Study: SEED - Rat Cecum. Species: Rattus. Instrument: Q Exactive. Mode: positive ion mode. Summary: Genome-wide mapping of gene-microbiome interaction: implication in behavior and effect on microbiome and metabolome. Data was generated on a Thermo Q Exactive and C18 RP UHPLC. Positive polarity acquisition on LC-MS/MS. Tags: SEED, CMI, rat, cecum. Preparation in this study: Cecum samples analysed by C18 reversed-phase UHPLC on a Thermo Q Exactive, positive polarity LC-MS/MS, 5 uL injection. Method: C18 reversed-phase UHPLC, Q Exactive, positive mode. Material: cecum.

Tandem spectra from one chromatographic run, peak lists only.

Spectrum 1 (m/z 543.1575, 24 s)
strong (>30%): 159.0278
medium (5-30%): 275.0766 291.0692
weak (<5%): 234.8475 371.0968 383.4293 436.3578

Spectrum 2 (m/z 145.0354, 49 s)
strong (>30%): 121.9662 122.0193
medium (5-30%): 62.9295 84.9598 86.0965 97.0075 103.9556
weak (<5%): 72.0812 104.0087 126.9553

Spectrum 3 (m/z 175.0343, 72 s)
strong (>30%): 146.0598
medium (5-30%): 133.9277 147.0633 151.9375 175.0352
weak (<5%): 92.9002 93.0567 108.0967

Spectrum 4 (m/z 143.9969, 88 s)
strong (>30%): 84.9597 120.0235 122.0192
medium (5-30%): 97.0075 102.9702 120.9809 121.9660
weak (<5%): 62.9294 78.9973 102.0131 103.9555 117.0698

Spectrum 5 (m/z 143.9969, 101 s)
strong (>30%): 84.9598 120.0235 121.9661 122.0193
medium (5-30%): 97.0076 102.9703 120.9809
weak (<5%): 62.9295 78.9971 102.0129 103.9555

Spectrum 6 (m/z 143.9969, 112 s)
strong (>30%): 84.9598 120.0236 121.9661 122.0192
medium (5-30%): 62.9294 97.0077 102.9703
weak (<5%): 102.0131 103.9555 120.9810

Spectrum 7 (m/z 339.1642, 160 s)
strong (>30%): 339.1648
medium (5-30%): 64.8884 70.0654 107.9838 126.8553 155.0901 279.1331

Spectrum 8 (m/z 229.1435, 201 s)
strong (>30%): 70.0654
medium (5-30%): 86.0968 93.0511
weak (<5%): 73.0861

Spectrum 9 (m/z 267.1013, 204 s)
strong (>30%): 107.0491 225.0909 249.0920 267.0997
medium (5-30%): 104.1055 203.1431 221.0957 249.1475

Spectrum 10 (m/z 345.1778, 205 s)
strong (>30%): 327.1675
medium (5-30%): 52.8965 155.1847 162.8558 163.0341 178.0852 190.0840 273.1670

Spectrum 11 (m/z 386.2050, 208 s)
strong (>30%): 386.2039
medium (5-30%): 58.4621 60.2813 104.7443 166.1779 344.5870

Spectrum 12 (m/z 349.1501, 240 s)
strong (>30%): 224.0652 349.1509
medium (5-30%): 86.9114 130.8532 225.0737 226.0804 257.0629

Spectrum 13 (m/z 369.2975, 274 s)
strong (>30%): 369.2976
weak (<5%): 93.0698 93.1132 95.0854 131.0857 133.1012 145.1005 157.1024 190.8811 195.1164 351.2310 352.2357

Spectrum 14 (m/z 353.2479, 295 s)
strong (>30%): 353.2502
medium (5-30%): 107.0853 145.1015 157.1011 159.1172 185.1322 197.1332 211.1487 317.2265 335.2380
weak (<5%): 81.0700 95.0860 133.1012 253.1932

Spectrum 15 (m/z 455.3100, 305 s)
strong (>30%): 455.3141
medium (5-30%): 415.2813
weak (<5%): 84.1048 114.1406 125.8418 151.0646 218.0807 257.0482 356.9608

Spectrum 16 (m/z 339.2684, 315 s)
strong (>30%): 339.2705
medium (5-30%): 81.0703 159.1175 321.2590

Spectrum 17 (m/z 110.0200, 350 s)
strong (>30%): 87.0041
medium (5-30%): 77.9990 96.0093
weak (<5%): 72.9374 86.0065 90.9476

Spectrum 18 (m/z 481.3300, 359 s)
strong (>30%): 104.1067 184.0733 481.3304
medium (5-30%): 120.1580 277.8228 388.9275

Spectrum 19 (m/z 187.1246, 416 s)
strong (>30%): 187.1233
medium (5-30%): 88.0215
weak (<5%): 122.9647 145.8493 163.9887

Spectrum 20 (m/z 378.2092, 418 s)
strong (>30%): 335.1661 337.1823 355.1927
medium (5-30%): 333.1512 338.1841
weak (<5%): 72.9373 257.0834 336.1723 353.1767 356.1953 378.2098

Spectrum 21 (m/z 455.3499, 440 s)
strong (>30%): 455.3532
medium (5-30%): 64.0888 148.1924 165.0910 422.7556

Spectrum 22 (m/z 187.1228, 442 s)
strong (>30%): 187.1230
medium (5-30%): 83.0858 88.0218 122.9645
weak (<5%): 50.0726 55.0863 66.9827 78.0389 95.0539 163.9877 166.9205

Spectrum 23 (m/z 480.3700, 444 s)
strong (>30%): 480.3684
medium (5-30%): 138.8411 292.2240 439.3195
weak (<5%): 83.0996

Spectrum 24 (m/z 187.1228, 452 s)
strong (>30%): 187.1229
medium (5-30%): 88.0215 122.9644 163.9879

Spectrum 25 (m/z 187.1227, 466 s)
strong (>30%): 187.1228
medium (5-30%): 88.0218 122.9647
weak (<5%): 59.0117 70.0859 83.0863 113.0003 120.8417 123.9649 135.1323 163.9883

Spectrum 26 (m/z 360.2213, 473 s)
strong (>30%): 319.1945 337.2049
medium (5-30%): 338.2093
weak (<5%): 86.9964 108.9261 156.8855 179.1011 260.7578 312.1961 320.1970

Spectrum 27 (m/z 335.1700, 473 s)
strong (>30%): 335.1669
medium (5-30%): 72.9374 331.1364 333.1508
weak (<5%): 55.9349 90.9478 122.9688 144.9577 165.0361 216.7494 237.0563 281.0990 285.1301

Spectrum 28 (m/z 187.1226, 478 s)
strong (>30%): 187.1230
medium (5-30%): 88.0216 122.9643
weak (<5%): 67.9386 112.9996 145.1015 163.9884

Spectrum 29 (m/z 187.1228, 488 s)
strong (>30%): 187.1230
medium (5-30%): 88.0217 122.9643
weak (<5%): 50.0601 62.9962 84.0797 123.9646 145.9804

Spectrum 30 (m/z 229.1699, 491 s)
strong (>30%): 229.1702
medium (5-30%): 228.1754 228.2323 229.1456 229.2352

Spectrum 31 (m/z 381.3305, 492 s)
strong (>30%): 381.3299
medium (5-30%): 63.9351 129.0474 145.0423 184.8927 320.1891

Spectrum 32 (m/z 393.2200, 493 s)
strong (>30%): 309.1501 329.1773 347.1886
medium (5-30%): 307.1356 311.1651 327.1616 330.1807
weak (<5%): 72.9374 243.0677 325.1490 326.7943 329.2168 348.1904 354.8691

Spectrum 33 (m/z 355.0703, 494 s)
strong (>30%): 73.0470 91.0574 285.0094 355.0705
medium (5-30%): 61.0108 75.0262 77.0055 79.0211 93.0368 95.0159 117.0729 131.0885 268.9785 286.0096

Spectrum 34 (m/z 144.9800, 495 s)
strong (>30%): 121.9662
medium (5-30%): 62.9295 103.9556
weak (<5%): 144.9822

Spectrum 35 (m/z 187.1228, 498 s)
strong (>30%): 187.1229
medium (5-30%): 88.0218 122.9644
weak (<5%): 65.9466 145.9803

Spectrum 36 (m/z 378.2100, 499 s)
strong (>30%): 335.1668 337.1819 355.1928
medium (5-30%): 338.1849
weak (<5%): 54.0764 72.9375 90.9475 94.9966 317.8920 333.1501 353.1799

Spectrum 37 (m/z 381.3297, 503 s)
strong (>30%): 381.3303
medium (5-30%): 64.9716 76.9409 84.0613 129.0481 145.0439

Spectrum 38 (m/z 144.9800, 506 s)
strong (>30%): 121.9662
medium (5-30%): 62.9294 103.9556
weak (<5%): 144.9822

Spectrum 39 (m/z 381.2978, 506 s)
strong (>30%): 56.9795 66.0901 129.0475 145.0431 233.9990 308.8684

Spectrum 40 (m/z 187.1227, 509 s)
strong (>30%): 187.1229
medium (5-30%): 88.0217 122.9644 145.9804
weak (<5%): 80.0423 123.9645

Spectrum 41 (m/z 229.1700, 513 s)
strong (>30%): 229.1702
weak (<5%): 54.0036

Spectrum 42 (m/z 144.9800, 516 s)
strong (>30%): 121.9662
medium (5-30%): 62.9295 103.9556
weak (<5%): 144.9821

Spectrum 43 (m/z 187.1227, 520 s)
strong (>30%): 187.1229
medium (5-30%): 88.0217 122.9645
weak (<5%): 63.9418 83.0856 110.9217 123.9645 145.9802

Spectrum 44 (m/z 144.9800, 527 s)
strong (>30%): 121.9661
medium (5-30%): 62.9295 103.9556
weak (<5%): 144.9822

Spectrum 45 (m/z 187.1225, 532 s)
strong (>30%): 187.1229
medium (5-30%): 88.0216 122.9646 123.9640
weak (<5%): 83.0857 140.8217 143.1022 145.9801 167.8555 179.2159

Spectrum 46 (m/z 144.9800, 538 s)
strong (>30%): 121.9662
medium (5-30%): 62.9295 103.9556
weak (<5%): 144.9823

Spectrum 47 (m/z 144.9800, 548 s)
strong (>30%): 121.9662
medium (5-30%): 62.9295 103.9556
weak (<5%): 144.9822

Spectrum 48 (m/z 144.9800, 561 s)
strong (>30%): 121.9661
medium (5-30%): 62.9295 103.9556
weak (<5%): 144.9821

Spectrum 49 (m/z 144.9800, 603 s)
strong (>30%): 121.9662
medium (5-30%): 62.9295 103.9556
weak (<5%): 144.9819

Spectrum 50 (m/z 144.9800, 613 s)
strong (>30%): 121.9661
medium (5-30%): 62.9295 103.9555
weak (<5%): 144.9822

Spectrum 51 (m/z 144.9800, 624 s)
strong (>30%): 121.9662
medium (5-30%): 62.9295 103.9557
weak (<5%): 144.9821

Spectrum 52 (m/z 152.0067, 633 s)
strong (>30%): 88.0044 97.0096
medium (5-30%): 56.0386 115.9645 148.0379

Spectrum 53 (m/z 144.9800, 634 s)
strong (>30%): 121.9661
medium (5-30%): 62.9295 103.9555
weak (<5%): 144.9822

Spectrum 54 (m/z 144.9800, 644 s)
strong (>30%): 121.9661
medium (5-30%): 62.9295 103.9555
weak (<5%): 144.9821

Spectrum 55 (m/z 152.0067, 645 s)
strong (>30%): 88.0042 97.0096
medium (5-30%): 89.0022 94.0283 111.0199 115.9644 133.9749

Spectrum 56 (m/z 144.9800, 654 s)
strong (>30%): 121.9661
medium (5-30%): 62.9294 103.9554
weak (<5%): 144.9826

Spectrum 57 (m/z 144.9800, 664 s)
strong (>30%): 121.9661
medium (5-30%): 62.9294 103.9556
weak (<5%): 144.9827

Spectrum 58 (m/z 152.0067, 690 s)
strong (>30%): 88.0044 97.0097
medium (5-30%): 133.9742
